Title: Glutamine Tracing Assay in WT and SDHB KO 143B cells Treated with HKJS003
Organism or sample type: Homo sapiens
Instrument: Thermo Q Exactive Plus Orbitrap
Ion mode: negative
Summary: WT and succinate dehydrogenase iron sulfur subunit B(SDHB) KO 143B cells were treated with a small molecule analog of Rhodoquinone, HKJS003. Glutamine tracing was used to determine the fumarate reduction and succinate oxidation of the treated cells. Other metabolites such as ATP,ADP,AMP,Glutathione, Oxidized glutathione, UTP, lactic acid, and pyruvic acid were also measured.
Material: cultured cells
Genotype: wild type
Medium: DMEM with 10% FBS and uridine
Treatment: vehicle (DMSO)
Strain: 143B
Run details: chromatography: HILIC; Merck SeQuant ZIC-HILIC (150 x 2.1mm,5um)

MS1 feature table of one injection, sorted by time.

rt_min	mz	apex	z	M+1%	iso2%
14.40	231.100	6.9e4	-	-	-
14.40	99.008	6.6e4	-	-	-
14.40	235.954	6.1e4	-	-	-
14.40	105.037	5.8e4	-	-	-
14.40	154.959	5.5e4	-	-	-
14.40	152.071	5.5e4	-	-	-
14.40	149.060	5.4e4	-	-	-
14.40	147.019	5.3e4	-	-	-
14.40	89.036	5.3e4	-	-	-
14.40	169.061	5.2e4	-	-	-
14.42	244.084	1.2e5	-	-	-
14.42	92.032	8.0e4	-	-	-
14.42	285.111	6.4e4	-	-	-
14.42	96.959	6.0e4	-	-	-
14.45	118.950	6.4e4	-	-	-
14.47	123.038	1.2e5	-	-	-
14.47	221.068	8.0e4	-	-	-
14.47	182.964	6.8e4	-	-	-
14.47	160.892	5.5e4	-	-	-
14.49	176.941	6.9e4	-	-	-
14.49	102.018	6.7e4	-	-	-
14.49	161.913	6.1e4	-	-	-
14.49	216.052	5.8e4	-	-	-
14.49	204.052	5.6e4	-	-	-
14.52	140.034	8.2e4	-	-	-
14.52	197.058	7.9e4	-	-	-
14.52	93.045	7.5e4	-	-	-
14.52	106.043	6.1e4	-	-	-
14.52	125.071	6.0e4	-	-	-
14.54	180.989	7.1e4	-	-	-
14.57	186.067	9.9e4	-	-	-
14.59	223.074	9.8e4	-	-	-
14.59	169.123	6.7e4	-	-	-
14.59	144.074	6.0e4	-	-	-
14.64	225.089	2.3e5	-	-	-
14.64	76.003	1.6e5	-	-	-
14.64	243.100	1.6e5	1	5	-
14.64	148.062	1.5e5	-	-	-
14.64	220.084	1.3e5	-	-	-
14.64	72.992	1.2e5	-	-	-
